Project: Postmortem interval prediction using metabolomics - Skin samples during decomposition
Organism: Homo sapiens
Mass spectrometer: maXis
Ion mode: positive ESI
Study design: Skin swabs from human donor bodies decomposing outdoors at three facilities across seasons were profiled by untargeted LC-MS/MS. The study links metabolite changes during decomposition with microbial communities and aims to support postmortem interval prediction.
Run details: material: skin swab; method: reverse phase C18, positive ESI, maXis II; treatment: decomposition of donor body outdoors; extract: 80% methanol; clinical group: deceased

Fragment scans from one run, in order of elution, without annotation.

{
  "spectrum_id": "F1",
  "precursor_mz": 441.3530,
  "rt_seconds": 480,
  "mz": [441.3501, 425.3416, 281.2498, 95.0885, 185.1096, 109.0913, 259.2084, 109.1049, 243.2162, 203.1414, 422.3606, 423.3228, 191.1670, 407.3618],
  "int": [100, 24, 11, 8, 8, 8, 8, 8, 8, 8, 7, 6, 6, 6]
}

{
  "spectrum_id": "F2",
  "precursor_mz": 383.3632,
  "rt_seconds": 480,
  "mz": [176.1473, 161.1380, 165.0960, 179.1709, 366.3534, 248.2546, 155.0872, 321.0444, 243.1955, 367.2584, 159.1110, 368.4103, 267.1453, 271.2319],
  "int": [100, 72, 52, 50, 48, 43, 39, 38, 37, 37, 35, 35, 34, 34]
}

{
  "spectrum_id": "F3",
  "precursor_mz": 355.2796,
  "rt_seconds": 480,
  "mz": [355.2794, 331.3049, 353.2772, 279.2363, 97.1063, 281.2385, 109.0942, 353.3097, 290.2824, 331.2686, 279.2082],
  "int": [100, 55, 27, 22, 19, 18, 17, 13, 11, 10, 9]
}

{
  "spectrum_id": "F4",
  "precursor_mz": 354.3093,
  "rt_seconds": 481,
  "mz": [354.3116, 331.3012, 332.2960, 313.2890, 153.1256, 279.2581, 333.3108, 98.0551, 163.0805, 239.1317, 123.1176, 222.0309, 161.0961, 279.2193],
  "int": [100, 90, 83, 71, 63, 56, 53, 46, 46, 44, 41, 38, 35, 35]
}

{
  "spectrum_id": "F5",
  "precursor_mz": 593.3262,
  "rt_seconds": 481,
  "mz": [593.3260, 537.2712, 591.4027, 167.1096, 591.4387, 591.4838, 234.1620, 286.1898, 196.1484, 157.1123, 369.2661, 176.1511, 591.5302, 407.1116],
  "int": [100, 24, 12, 12, 11, 10, 9, 9, 9, 9, 8, 8, 8, 8]
}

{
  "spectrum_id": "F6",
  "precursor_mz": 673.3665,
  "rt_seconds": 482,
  "mz": [673.3674, 407.2028, 117.0899, 157.1210, 117.0675, 634.4747, 505.3255, 251.1236, 233.1678, 445.2614, 194.1007, 99.0787, 261.1842, 166.1213],
  "int": [100, 39, 33, 10, 10, 10, 9, 9, 9, 8, 8, 8, 8, 8]
}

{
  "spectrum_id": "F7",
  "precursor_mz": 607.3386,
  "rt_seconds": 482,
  "mz": [607.3455, 605.3333, 605.4210, 365.1382, 293.1905, 495.2057, 551.2879, 439.3233, 421.3153, 592.3372, 439.2758, 133.0968, 233.1748, 165.0963],
  "int": [100, 41, 18, 17, 16, 14, 13, 12, 12, 11, 11, 10, 10, 10]
}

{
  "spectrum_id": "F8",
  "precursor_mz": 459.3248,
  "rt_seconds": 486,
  "mz": [457.3678, 459.3219, 439.3582, 440.3604, 221.1494, 241.1930, 213.1415, 245.1640, 109.1039, 249.1882, 375.2756, 414.2234, 137.1345, 162.1380],
  "int": [100, 96, 70, 56, 22, 21, 20, 20, 19, 18, 17, 16, 14, 14]
}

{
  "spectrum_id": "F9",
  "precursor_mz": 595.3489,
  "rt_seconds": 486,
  "mz": [595.3480, 539.2966, 387.2591, 540.2360, 89.0652, 294.1822, 309.1340, 593.4185, 205.1432, 280.2214, 574.4290, 140.0783, 173.1285, 433.3727],
  "int": [100, 16, 10, 10, 10, 9, 8, 8, 7, 7, 6, 6, 6, 6]
}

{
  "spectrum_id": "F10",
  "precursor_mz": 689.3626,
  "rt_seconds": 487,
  "mz": [689.3655, 175.1353, 497.2775, 479.2369, 479.2794, 633.3048, 389.2455, 291.2208, 175.1178, 186.1319, 117.0938, 687.4172, 371.2358, 405.1439],
  "int": [100, 26, 20, 18, 18, 16, 15, 15, 15, 14, 14, 12, 12, 12]
}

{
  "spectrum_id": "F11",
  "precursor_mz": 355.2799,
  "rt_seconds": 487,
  "mz": [355.2798, 329.2959, 353.0824, 332.2977, 135.0826, 254.1054, 294.2760, 314.3054, 234.2343, 279.2023, 217.1966, 97.0681, 109.1010, 331.2781],
  "int": [100, 15, 15, 14, 13, 13, 11, 11, 10, 9, 9, 8, 8, 8]
}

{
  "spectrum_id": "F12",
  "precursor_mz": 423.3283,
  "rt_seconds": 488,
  "mz": [180.9875, 293.1264, 421.3463, 231.2079, 165.1353, 179.1866, 238.1812, 293.0967, 241.1950, 119.0761, 283.2502, 169.1199, 368.1684, 339.2340],
  "int": [100, 30, 27, 19, 18, 18, 18, 17, 16, 16, 16, 15, 14, 14]
}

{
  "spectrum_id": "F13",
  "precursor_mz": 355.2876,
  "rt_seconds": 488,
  "mz": [313.2008, 123.1151, 97.1023, 331.2903, 148.0871, 141.0902, 251.2846, 331.2623, 302.2831, 121.0425, 353.3329, 333.1708, 333.2625, 353.2815],
  "int": [100, 92, 87, 84, 83, 81, 75, 75, 62, 53, 52, 48, 48, 47]
}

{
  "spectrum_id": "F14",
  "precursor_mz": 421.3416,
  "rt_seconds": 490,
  "mz": [269.2275, 175.1500, 177.1648, 267.2184, 167.1433, 180.9943, 283.2517, 99.0814, 152.0951, 163.1451, 243.0665, 237.0470, 215.1840, 270.1986],
  "int": [100, 83, 77, 74, 63, 61, 56, 55, 53, 53, 53, 51, 49, 48]
}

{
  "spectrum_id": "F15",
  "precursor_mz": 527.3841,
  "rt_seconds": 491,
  "mz": [213.1602, 525.3951, 245.1503, 111.0853, 215.1707, 325.1109, 396.3556, 267.2592, 491.3780, 513.4135, 360.8048, 467.3309, 381.1849, 525.4323],
  "int": [100, 87, 71, 67, 62, 62, 61, 56, 56, 52, 51, 42, 41, 41]
}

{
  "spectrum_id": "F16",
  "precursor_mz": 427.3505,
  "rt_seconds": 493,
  "mz": [97.0648, 143.0661, 125.0589, 268.2605, 408.3451, 121.1043, 267.2288, 409.3305, 125.0285, 183.1152, 425.2937, 155.0942, 163.1431, 297.2190],
  "int": [100, 98, 82, 77, 69, 61, 59, 58, 53, 51, 50, 49, 48, 48]
}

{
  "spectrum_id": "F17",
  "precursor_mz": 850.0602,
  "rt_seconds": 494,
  "mz": [808.0052, 205.0898, 359.9570, 195.1006, 808.9763, 431.3179, 421.3510, 475.9581, 109.1052, 225.9316, 287.1268, 520.4163, 807.9089, 810.0135],
  "int": [100, 32, 32, 32, 32, 27, 26, 25, 25, 24, 24, 23, 23, 23]
}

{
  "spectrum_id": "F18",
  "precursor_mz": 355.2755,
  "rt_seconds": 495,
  "mz": [355.2791, 331.3091, 133.0871, 121.0670, 314.2696, 296.1472, 127.0918, 331.2410, 314.3022, 205.8104],
  "int": [100, 22, 21, 18, 11, 11, 11, 10, 7, 5]
}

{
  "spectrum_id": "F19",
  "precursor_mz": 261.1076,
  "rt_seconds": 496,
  "mz": [261.1097, 147.1185],
  "int": [100, 8]
}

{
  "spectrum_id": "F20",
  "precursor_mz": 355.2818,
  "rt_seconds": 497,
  "mz": [355.2851, 135.1216, 284.2759, 299.2581, 299.2270, 97.0638, 269.2409, 99.8705, 331.2440, 257.1762],
  "int": [100, 28, 26, 24, 20, 18, 17, 12, 11, 5]
}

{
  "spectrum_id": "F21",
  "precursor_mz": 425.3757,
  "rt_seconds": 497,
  "mz": [425.3727, 407.3647, 175.1419, 330.2827, 329.2793, 219.2119, 243.2143, 423.3576, 203.1811, 205.1973, 95.0844, 246.2330, 177.1456, 115.0732],
  "int": [100, 62, 30, 29, 27, 27, 26, 25, 25, 22, 22, 21, 20, 19]
}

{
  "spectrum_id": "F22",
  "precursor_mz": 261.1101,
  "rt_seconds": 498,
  "mz": [261.1101, 227.1427],
  "int": [100, 8]
}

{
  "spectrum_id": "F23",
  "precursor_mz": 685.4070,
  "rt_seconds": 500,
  "mz": [481.1948, 313.0142, 295.0159, 248.9948, 369.0876, 426.1367, 482.2019, 267.0101, 425.1413, 177.0056, 88.0500, 612.3620, 186.1192, 205.0184],
  "int": [100, 97, 92, 87, 76, 57, 52, 48, 42, 40, 38, 37, 36, 35]
}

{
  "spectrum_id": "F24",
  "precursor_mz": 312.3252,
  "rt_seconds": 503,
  "mz": [102.0905, 165.0860, 123.0762, 123.0985, 110.1249, 149.0650, 277.1756, 277.1991],
  "int": [100, 69, 56, 47, 46, 40, 35, 35]
}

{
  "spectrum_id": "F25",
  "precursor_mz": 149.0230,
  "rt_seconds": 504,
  "mz": [149.0207, 149.0651, 147.9865, 149.0844, 148.9615],
  "int": [100, 10, 7, 7, 5]
}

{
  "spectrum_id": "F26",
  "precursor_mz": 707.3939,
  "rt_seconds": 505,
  "mz": [707.3959, 337.0984, 653.3502, 579.2605, 365.1297, 315.0269, 651.3061, 705.3750, 295.0007, 233.1812, 175.1167, 523.2165, 654.3524, 521.3972],
  "int": [100, 13, 11, 8, 8, 7, 6, 6, 5, 5, 5, 4, 4, 4]
}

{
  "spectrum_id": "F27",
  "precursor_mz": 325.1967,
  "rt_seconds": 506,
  "mz": [325.1979, 323.3569, 112.1214, 167.1403, 159.0780, 216.0621, 181.1696, 323.1539, 211.1359],
  "int": [100, 10, 10, 8, 7, 6, 5, 5, 5]
}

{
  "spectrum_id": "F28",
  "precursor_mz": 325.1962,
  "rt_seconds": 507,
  "mz": [325.1966, 95.0865, 85.1054, 193.1173, 209.1504, 144.0915, 211.2080, 173.1273],
  "int": [100, 13, 11, 11, 10, 8, 7, 5]
}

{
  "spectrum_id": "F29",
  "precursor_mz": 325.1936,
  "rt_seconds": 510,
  "mz": [325.1980, 262.1304, 308.1955, 97.0986, 167.1186, 224.8248],
  "int": [100, 11, 10, 8, 5, 3]
}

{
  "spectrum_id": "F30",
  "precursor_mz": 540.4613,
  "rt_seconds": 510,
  "mz": [540.4639, 173.1167, 138.0857, 300.3227, 174.0963, 302.2249, 151.0804, 425.3758, 156.1008, 93.0710, 265.1721, 522.3745, 286.2412, 538.4268],
  "int": [100, 31, 30, 29, 24, 23, 22, 22, 22, 21, 20, 20, 18, 18]
}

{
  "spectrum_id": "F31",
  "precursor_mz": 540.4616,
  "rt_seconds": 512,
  "mz": [522.4390, 124.0418, 174.1101, 483.3409, 156.0947, 269.2237, 537.5157, 229.1423, 239.0892, 283.1748, 417.3533, 138.0920, 537.3557, 299.3029],
  "int": [100, 82, 80, 72, 68, 61, 61, 60, 60, 59, 58, 54, 53, 52]
}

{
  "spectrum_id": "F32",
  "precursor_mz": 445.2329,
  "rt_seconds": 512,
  "mz": [445.2352, 443.3214, 443.3909, 389.1532, 443.2578, 259.0332, 283.2296, 221.1236, 234.1328, 319.3028, 202.9727, 397.3368, 305.3206, 110.1023],
  "int": [100, 44, 29, 26, 24, 21, 19, 18, 18, 17, 17, 16, 16, 16]
}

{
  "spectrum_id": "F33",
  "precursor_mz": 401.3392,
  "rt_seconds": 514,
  "mz": [401.3360, 399.3029, 275.2643, 159.1145, 135.1185, 163.0668, 234.1592, 207.1530, 383.3245, 381.3542, 245.1931, 384.3028, 399.3613, 235.2409],
  "int": [100, 46, 31, 16, 16, 14, 13, 13, 12, 11, 11, 11, 11, 9]
}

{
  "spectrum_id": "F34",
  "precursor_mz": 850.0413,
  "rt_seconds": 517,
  "mz": [808.0235, 807.9713, 533.3793, 847.5711, 808.9625, 850.0491, 433.3569, 283.2567, 533.3439, 175.9898, 190.8938, 531.3906, 809.0123, 675.9794],
  "int": [100, 85, 44, 40, 40, 38, 35, 34, 31, 30, 30, 30, 28, 27]
}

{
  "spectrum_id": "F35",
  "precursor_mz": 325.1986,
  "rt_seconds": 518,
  "mz": [325.1970, 158.1558, 167.1129, 95.0836, 266.0484, 307.3013, 323.2213, 156.9861],
  "int": [100, 8, 8, 7, 7, 4, 4, 1]
}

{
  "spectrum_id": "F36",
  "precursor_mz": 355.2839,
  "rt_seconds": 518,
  "mz": [355.2834, 255.1791, 353.2532, 191.1048, 111.1142, 353.3077, 241.0466, 173.1048],
  "int": [100, 10, 9, 6, 5, 5, 4, 3]
}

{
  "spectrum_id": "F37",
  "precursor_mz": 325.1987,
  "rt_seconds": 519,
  "mz": [325.1977, 156.9121, 143.0021, 261.1927, 323.3428, 269.1218, 191.0732, 175.0991, 309.2893, 282.2848],
  "int": [100, 9, 8, 6, 6, 6, 5, 4, 3, 3]
}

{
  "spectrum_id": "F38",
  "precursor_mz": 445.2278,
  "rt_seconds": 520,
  "mz": [445.2343, 443.3451, 443.2971, 389.1727, 157.0933, 174.1324, 443.3883, 137.1057, 180.1632, 177.1629, 111.0404, 123.1227, 289.1170, 407.2891],
  "int": [100, 38, 25, 25, 19, 17, 17, 16, 16, 15, 14, 14, 14, 14]
}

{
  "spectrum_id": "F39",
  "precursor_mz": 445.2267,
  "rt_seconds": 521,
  "mz": [445.2282, 411.3411, 271.2400, 411.3711, 443.3296, 443.3504, 443.3795, 160.1211, 164.1166, 215.0439, 133.0992, 93.0721, 398.9923, 111.1179],
  "int": [100, 67, 41, 39, 38, 37, 34, 19, 19, 19, 18, 18, 15, 15]
}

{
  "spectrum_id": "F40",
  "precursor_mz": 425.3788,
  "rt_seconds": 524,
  "mz": [425.3725, 409.3445, 407.3616, 409.2708, 177.1668, 180.9854, 223.1670, 173.0740, 163.0982, 269.2173, 217.1958, 111.1211, 149.1285, 193.1026],
  "int": [100, 94, 40, 38, 35, 33, 32, 31, 30, 30, 27, 26, 26, 26]
}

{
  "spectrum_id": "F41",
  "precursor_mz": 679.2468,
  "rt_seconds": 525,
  "mz": [365.1315, 337.1038, 366.1372, 365.0913, 677.5191, 338.1992, 384.2903, 379.2297, 183.1488, 338.1075, 483.2422, 271.2658, 411.3612, 647.4348],
  "int": [100, 47, 46, 19, 16, 10, 10, 9, 9, 9, 9, 9, 9, 9]
}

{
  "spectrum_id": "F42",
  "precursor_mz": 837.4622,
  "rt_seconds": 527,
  "mz": [837.4610, 835.4444, 781.3917, 725.3394, 283.2619, 377.1918, 595.1973, 834.4587, 365.1985, 669.2764, 477.2247, 726.3343, 708.3069, 117.0889],
  "int": [100, 14, 12, 10, 7, 7, 6, 6, 5, 5, 4, 4, 4, 4]
}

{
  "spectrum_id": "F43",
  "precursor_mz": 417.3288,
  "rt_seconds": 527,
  "mz": [275.1606, 415.3529, 149.0220, 202.1724, 232.9809, 187.0269, 371.1826, 376.3167, 380.3343, 109.1006, 415.3051, 170.0191, 415.2735, 102.9978],
  "int": [100, 89, 88, 88, 82, 77, 73, 71, 71, 70, 70, 66, 37, 32]
}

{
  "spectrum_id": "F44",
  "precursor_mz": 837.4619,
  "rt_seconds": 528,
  "mz": [837.4536, 835.4755, 781.4016, 725.3301, 835.4319, 635.3423, 535.2881, 365.1796, 707.3156, 635.2865, 726.3180, 669.2670, 579.2951, 595.1769],
  "int": [100, 8, 8, 5, 5, 5, 4, 4, 3, 3, 3, 3, 3, 3]
}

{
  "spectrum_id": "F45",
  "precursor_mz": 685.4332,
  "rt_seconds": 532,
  "mz": [685.4267, 233.1706, 483.3474, 683.5272, 683.4785, 117.0721, 274.1977, 157.1313, 291.2224, 328.0692, 665.4452, 162.0913, 166.1214, 307.0944],
  "int": [100, 21, 8, 8, 8, 7, 7, 7, 7, 6, 6, 6, 6, 6]
}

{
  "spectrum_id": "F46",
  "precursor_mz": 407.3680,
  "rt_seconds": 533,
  "mz": [203.1642, 230.1599, 230.1832, 177.0501, 282.1584, 269.2155, 97.0654, 217.1870, 337.1053, 215.1349, 171.1091, 225.1756, 137.0555, 219.2047],
  "int": [100, 90, 86, 79, 77, 75, 71, 70, 70, 65, 63, 59, 58, 57]
}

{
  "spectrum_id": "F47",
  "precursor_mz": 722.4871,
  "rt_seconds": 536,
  "mz": [663.4520, 664.4514, 495.2629, 439.2010, 607.3876, 551.3356, 685.4357, 496.2648, 608.3795, 383.1385, 552.3346, 327.0675, 384.1486, 663.3604],
  "int": [100, 65, 45, 41, 40, 36, 29, 24, 23, 21, 20, 19, 17, 15]
}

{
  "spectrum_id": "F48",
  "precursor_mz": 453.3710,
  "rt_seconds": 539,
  "mz": [453.3663, 203.1811, 205.1896, 137.1318, 204.1742, 189.1654, 95.0859, 149.1362, 191.1718, 435.3802, 201.1583, 163.1443, 263.1954, 187.1393],
  "int": [100, 35, 35, 29, 27, 26, 25, 22, 21, 20, 19, 19, 18, 15]
}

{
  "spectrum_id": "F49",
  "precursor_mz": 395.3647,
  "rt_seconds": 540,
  "mz": [395.3661, 145.1040, 393.3315, 337.1101, 239.1216, 160.1180, 191.1535, 198.2130, 227.1254, 173.1296, 197.1175, 359.3837, 185.1146, 349.1696],
  "int": [100, 58, 52, 32, 30, 30, 30, 29, 29, 27, 27, 27, 26, 26]
}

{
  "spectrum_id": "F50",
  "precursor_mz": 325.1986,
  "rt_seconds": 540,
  "mz": [325.1991, 167.0929, 306.1741],
  "int": [100, 12, 8]
}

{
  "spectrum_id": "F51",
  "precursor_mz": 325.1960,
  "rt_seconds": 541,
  "mz": [325.1989, 211.2030, 323.1956, 198.1384, 93.0906, 268.1573, 108.9838],
  "int": [100, 16, 14, 12, 11, 10, 3]
}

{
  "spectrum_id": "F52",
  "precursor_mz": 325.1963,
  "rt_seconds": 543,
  "mz": [325.1943, 323.2086, 91.0545, 154.0781, 307.2220, 190.9061, 323.1405, 306.1888],
  "int": [100, 27, 24, 18, 17, 16, 15, 14]
}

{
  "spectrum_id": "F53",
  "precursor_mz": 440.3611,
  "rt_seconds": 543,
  "mz": [440.3669, 255.2151, 438.2987, 438.4008, 227.1418, 425.2936, 213.1642, 171.1204, 421.3992, 367.3419, 218.1229, 161.1270, 321.2858, 367.3122],
  "int": [100, 56, 20, 20, 20, 19, 19, 19, 19, 17, 16, 15, 14, 14]
}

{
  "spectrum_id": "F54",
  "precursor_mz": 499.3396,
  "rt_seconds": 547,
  "mz": [499.3376, 261.1122, 480.4337, 189.1329, 210.1353, 375.2328, 445.2995, 161.1336, 497.3140, 270.2345, 497.4218, 496.3284, 479.3951, 215.0829],
  "int": [100, 21, 15, 12, 12, 11, 11, 10, 8, 7, 7, 6, 6, 5]
}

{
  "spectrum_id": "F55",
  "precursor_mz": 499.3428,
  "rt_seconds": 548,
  "mz": [496.3869, 233.1136, 497.2218, 163.0740, 216.1074, 129.0569, 285.2136, 122.0941, 497.4471, 314.2035, 243.1007, 261.0914, 468.4518, 475.4122],
  "int": [100, 91, 87, 81, 70, 69, 68, 66, 64, 53, 49, 49, 47, 47]
}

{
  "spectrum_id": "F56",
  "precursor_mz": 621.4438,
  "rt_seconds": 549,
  "mz": [621.4382, 619.4525, 349.9655, 208.1437, 337.0720, 185.1419, 285.1527, 433.3572, 177.1240, 204.9732, 349.9065, 201.1395, 195.0981, 333.9463],
  "int": [100, 16, 15, 10, 8, 8, 7, 7, 6, 6, 6, 6, 6, 6]
}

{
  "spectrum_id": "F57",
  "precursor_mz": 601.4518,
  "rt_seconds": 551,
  "mz": [411.3605, 317.1669, 412.3651, 318.1702, 319.1913, 317.1341, 413.3648, 599.4262, 315.1423, 365.1400, 243.1771, 411.2367, 373.2168, 331.2538],
  "int": [100, 88, 32, 31, 14, 14, 14, 13, 10, 8, 8, 7, 7, 7]
}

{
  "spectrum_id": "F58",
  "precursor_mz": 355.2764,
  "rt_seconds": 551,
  "mz": [355.2813, 116.1102, 163.1537, 270.2348, 333.1268, 294.0900, 219.2166, 302.7112],
  "int": [100, 15, 13, 11, 11, 11, 9, 5]
}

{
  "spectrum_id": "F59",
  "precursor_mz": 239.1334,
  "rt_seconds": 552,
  "mz": [163.0719, 164.0756, 157.1021, 117.0936, 223.1274, 196.1725, 99.0645, 125.0922],
  "int": [100, 46, 14, 13, 12, 10, 9, 5]
}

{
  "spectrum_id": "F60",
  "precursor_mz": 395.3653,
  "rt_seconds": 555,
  "mz": [395.3617, 145.1029, 159.1137, 241.1983, 133.0990, 137.1286, 161.1204, 301.2961, 275.2756, 173.1324, 227.1728, 121.0996, 199.1481, 81.0521],
  "int": [100, 12, 10, 9, 8, 7, 7, 7, 6, 6, 6, 5, 5, 5]
}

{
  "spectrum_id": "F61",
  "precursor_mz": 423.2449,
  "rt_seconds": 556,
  "mz": [180.9885, 421.3639, 259.2481, 198.9991, 311.0452, 423.2427, 367.2020, 95.0767, 293.1213, 85.0982, 180.9658, 147.1214, 137.1381, 365.1223],
  "int": [100, 67, 67, 66, 65, 62, 54, 47, 44, 40, 40, 39, 33, 33]
}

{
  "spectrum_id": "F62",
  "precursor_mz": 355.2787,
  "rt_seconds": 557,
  "mz": [355.2791, 201.1511, 123.1257, 233.0654, 277.1998, 353.2499, 350.8277],
  "int": [100, 20, 19, 17, 15, 9, 8]
}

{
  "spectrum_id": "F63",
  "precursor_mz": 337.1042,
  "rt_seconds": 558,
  "mz": [337.0999, 114.0826, 237.2626, 335.2196, 294.2527, 295.1900],
  "int": [100, 3, 3, 3, 1, 1]
}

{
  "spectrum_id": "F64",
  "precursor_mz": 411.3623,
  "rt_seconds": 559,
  "mz": [411.3561, 409.3483, 409.2812, 269.1963, 213.1615, 175.1129, 285.1478, 119.0868, 269.2268, 193.2041, 113.0941, 393.3486, 375.3705, 276.2798],
  "int": [100, 38, 16, 15, 14, 14, 14, 13, 13, 11, 10, 8, 8, 7]
}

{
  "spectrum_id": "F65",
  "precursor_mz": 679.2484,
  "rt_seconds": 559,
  "mz": [365.1360, 337.1049, 338.1135, 366.1433, 677.5129, 366.1120, 283.2781, 367.1217, 377.2644, 676.4800, 284.2739, 123.1176, 119.0739, 365.0633],
  "int": [100, 71, 19, 18, 13, 13, 12, 10, 8, 8, 7, 7, 6, 6]
}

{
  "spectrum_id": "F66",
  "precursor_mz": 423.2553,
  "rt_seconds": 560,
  "mz": [180.9881, 237.0569, 311.1225, 423.2533, 367.1827, 180.9495, 293.1157, 237.0140, 421.3521, 421.2427, 293.0842, 349.1795, 400.2349, 199.0056],
  "int": [100, 36, 30, 27, 20, 19, 19, 17, 15, 14, 13, 11, 11, 11]
}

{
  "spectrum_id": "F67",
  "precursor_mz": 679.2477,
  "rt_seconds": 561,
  "mz": [365.1358, 337.1044, 366.1353, 338.0943, 283.2603, 677.5097, 677.5639, 337.0257, 355.2389, 367.1258, 676.5842, 366.0817, 677.6209, 309.1546],
  "int": [100, 55, 19, 15, 10, 10, 9, 8, 6, 6, 6, 5, 5, 5]
}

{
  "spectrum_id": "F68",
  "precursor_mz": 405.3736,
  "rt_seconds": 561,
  "mz": [405.3684, 161.1345, 163.0600, 337.1199, 293.2724, 163.0768, 387.3460, 181.1277, 283.1610, 321.2526, 389.3810, 403.3904],
  "int": [100, 25, 24, 18, 17, 15, 15, 12, 11, 11, 11, 10]
}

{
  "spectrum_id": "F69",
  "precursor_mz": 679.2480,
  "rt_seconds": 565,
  "mz": [365.1363, 337.0983, 283.2606, 366.1330, 338.0914, 677.5065, 297.2762, 215.1546, 287.1882, 185.1219, 333.2621, 676.6384, 269.2474, 284.2815],
  "int": [100, 34, 31, 19, 19, 10, 6, 6, 6, 5, 5, 5, 5, 5]
}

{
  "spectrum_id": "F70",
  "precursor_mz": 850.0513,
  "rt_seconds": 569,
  "mz": [807.9957, 846.5834, 809.0391, 283.0623, 788.4923, 452.9211, 175.1335, 808.8354, 653.5949, 247.0057, 89.0645, 145.1217, 346.2424, 655.9813],
  "int": [100, 40, 36, 32, 28, 28, 27, 25, 24, 23, 23, 23, 23, 23]
}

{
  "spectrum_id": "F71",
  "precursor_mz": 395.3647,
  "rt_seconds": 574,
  "mz": [159.1147, 337.1043, 105.0692, 157.1044, 261.2577, 95.0629, 173.1329, 275.2954, 300.2722, 214.1730, 258.2405, 133.0487, 249.1033, 85.0913],
  "int": [100, 82, 81, 69, 66, 64, 64, 57, 56, 55, 55, 54, 49, 48]
}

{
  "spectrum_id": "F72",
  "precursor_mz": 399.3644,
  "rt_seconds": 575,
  "mz": [399.3600, 97.1054, 397.3732, 148.1187, 97.0486, 151.1136, 233.0671, 257.2491, 191.1464, 163.0798, 361.3470, 230.1898, 107.0850, 381.3151],
  "int": [100, 15, 13, 13, 12, 10, 10, 9, 8, 8, 8, 8, 7, 7]
}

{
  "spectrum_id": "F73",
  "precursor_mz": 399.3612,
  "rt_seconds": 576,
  "mz": [399.3625, 397.3746, 97.0584, 303.3022, 337.0930, 215.1729, 315.3011, 397.3026, 124.0826, 199.1419, 355.1626, 299.1700, 397.1156, 163.1134],
  "int": [100, 12, 10, 9, 9, 9, 8, 7, 7, 7, 7, 6, 6, 6]
}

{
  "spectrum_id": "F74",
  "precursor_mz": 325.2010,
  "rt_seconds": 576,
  "mz": [325.1995, 308.2104, 323.2206, 218.1606, 307.2076, 289.1323, 271.1748, 275.9134, 213.0716, 279.9027, 323.1859],
  "int": [100, 18, 17, 15, 14, 12, 10, 10, 10, 9, 8]
}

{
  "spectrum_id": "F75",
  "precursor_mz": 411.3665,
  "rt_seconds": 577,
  "mz": [91.0607, 163.1448, 95.0869, 163.1104, 185.1400, 85.1052, 202.1255, 247.2239, 161.0777, 287.2702, 245.2196, 210.9521, 229.2034, 97.1037],
  "int": [100, 97, 90, 90, 90, 85, 85, 84, 82, 82, 79, 77, 77, 75]
}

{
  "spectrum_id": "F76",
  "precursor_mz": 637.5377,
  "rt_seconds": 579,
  "mz": [637.5353, 369.1759, 298.2324, 171.1209, 245.1773, 209.1186, 114.1038, 189.1095, 155.1108, 411.3519, 351.2537, 224.1285, 407.3746, 197.0570],
  "int": [100, 10, 10, 9, 9, 9, 8, 7, 7, 7, 7, 7, 7, 6]
}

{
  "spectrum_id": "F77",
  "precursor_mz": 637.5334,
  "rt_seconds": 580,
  "mz": [637.5327, 109.1026, 203.1315, 445.2587, 635.4866, 189.0051, 269.1742, 365.0875, 217.1658, 122.1053, 634.4647, 399.2779, 164.0678, 285.0251],
  "int": [100, 11, 10, 9, 9, 9, 9, 8, 7, 7, 7, 7, 7, 6]
}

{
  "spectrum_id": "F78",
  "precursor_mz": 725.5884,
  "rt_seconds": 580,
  "mz": [725.5831, 723.5292, 723.6079, 723.5721, 175.0960, 447.2891, 117.0907, 409.3336, 327.2835, 256.1850, 315.2917, 377.2305, 481.4207, 336.2134],
  "int": [100, 11, 11, 10, 9, 9, 7, 7, 7, 7, 7, 6, 6, 6]
}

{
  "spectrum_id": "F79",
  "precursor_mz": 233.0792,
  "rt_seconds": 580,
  "mz": [233.0768, 190.9073, 160.0613, 93.0699],
  "int": [100, 15, 10, 4]
}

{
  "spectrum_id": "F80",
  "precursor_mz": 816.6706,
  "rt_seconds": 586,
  "mz": [654.5865, 655.5925, 636.5751, 280.2634, 636.6102, 814.5872, 262.2505, 298.2646, 637.5819, 636.5336, 656.6163, 109.0962, 356.3460, 619.5551],
  "int": [100, 44, 35, 32, 29, 24, 22, 19, 18, 18, 17, 15, 15, 13]
}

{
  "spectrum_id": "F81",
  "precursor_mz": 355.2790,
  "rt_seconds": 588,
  "mz": [355.2841, 234.0769, 222.0524, 164.7953],
  "int": [100, 12, 11, 9]
}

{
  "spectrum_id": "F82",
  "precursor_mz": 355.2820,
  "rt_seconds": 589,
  "mz": [355.2794, 319.2177, 123.0785],
  "int": [100, 9, 7]
}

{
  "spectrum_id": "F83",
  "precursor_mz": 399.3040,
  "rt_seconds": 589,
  "mz": [177.1650, 86.9294, 267.2875, 79.0514, 211.1596, 111.1072, 140.1475, 169.0250, 125.1091, 163.0641, 340.0978, 397.3761, 337.1069, 327.2916],
  "int": [100, 95, 79, 73, 71, 57, 57, 54, 50, 50, 50, 46, 39, 38]
}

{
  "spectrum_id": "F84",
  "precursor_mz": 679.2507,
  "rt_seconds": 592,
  "mz": [365.1337, 337.1062, 366.1404, 338.0954, 366.0876, 367.1306, 339.1146, 365.0400, 677.4993, 283.2257, 243.0998],
  "int": [100, 62, 29, 8, 4, 4, 4, 3, 3, 2, 2]
}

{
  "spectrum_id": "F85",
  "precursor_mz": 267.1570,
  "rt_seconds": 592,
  "mz": [267.1564, 251.1505],
  "int": [100, 16]
}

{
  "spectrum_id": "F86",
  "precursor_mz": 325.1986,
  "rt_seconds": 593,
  "mz": [325.1990, 323.2351, 267.1606, 323.1892, 241.8552, 238.8797, 279.9164, 279.8629, 257.1109, 158.9585, 281.9052, 307.1035, 261.8923],
  "int": [100, 8, 7, 7, 6, 6, 6, 5, 4, 4, 4, 3, 2]
}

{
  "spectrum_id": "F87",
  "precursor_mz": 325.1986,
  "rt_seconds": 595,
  "mz": [325.1961, 158.9605, 323.1849, 90.9761, 90.9621, 323.1547],
  "int": [100, 18, 10, 8, 4, 3]
}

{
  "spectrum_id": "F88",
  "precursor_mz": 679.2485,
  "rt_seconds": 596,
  "mz": [365.1309, 337.1031, 366.1393, 338.1043, 337.0459, 367.1516, 367.1184, 226.9507, 285.1080, 365.0327, 397.3834, 447.8870, 271.1834, 404.9228],
  "int": [100, 56, 22, 9, 5, 4, 4, 3, 3, 3, 2, 2, 2, 2]
}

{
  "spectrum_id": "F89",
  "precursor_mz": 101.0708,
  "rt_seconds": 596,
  "mz": [101.0701, 99.5352, 91.9412, 97.6979, 85.1399],
  "int": [100, 11, 10, 4, 3]
}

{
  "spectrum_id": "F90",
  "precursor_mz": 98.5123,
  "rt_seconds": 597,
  "mz": [98.5119, 87.0048, 88.5004, 88.0044, 89.9412],
  "int": [100, 37, 29, 21, 16]
}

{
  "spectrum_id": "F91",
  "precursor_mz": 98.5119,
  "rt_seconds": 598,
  "mz": [87.0043, 96.0107, 89.9364, 89.9891],
  "int": [100, 43, 39, 27]
}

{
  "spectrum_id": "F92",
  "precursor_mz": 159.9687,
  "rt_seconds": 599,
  "mz": [159.9708, 149.9816, 113.9652, 116.9747, 157.9732, 131.9722, 138.9563, 153.9222, 125.9270, 154.9910, 105.0299, 105.0193, 146.9644, 77.9182],
  "int": [100, 28, 25, 24, 20, 18, 17, 17, 16, 14, 11, 10, 8, 6]
}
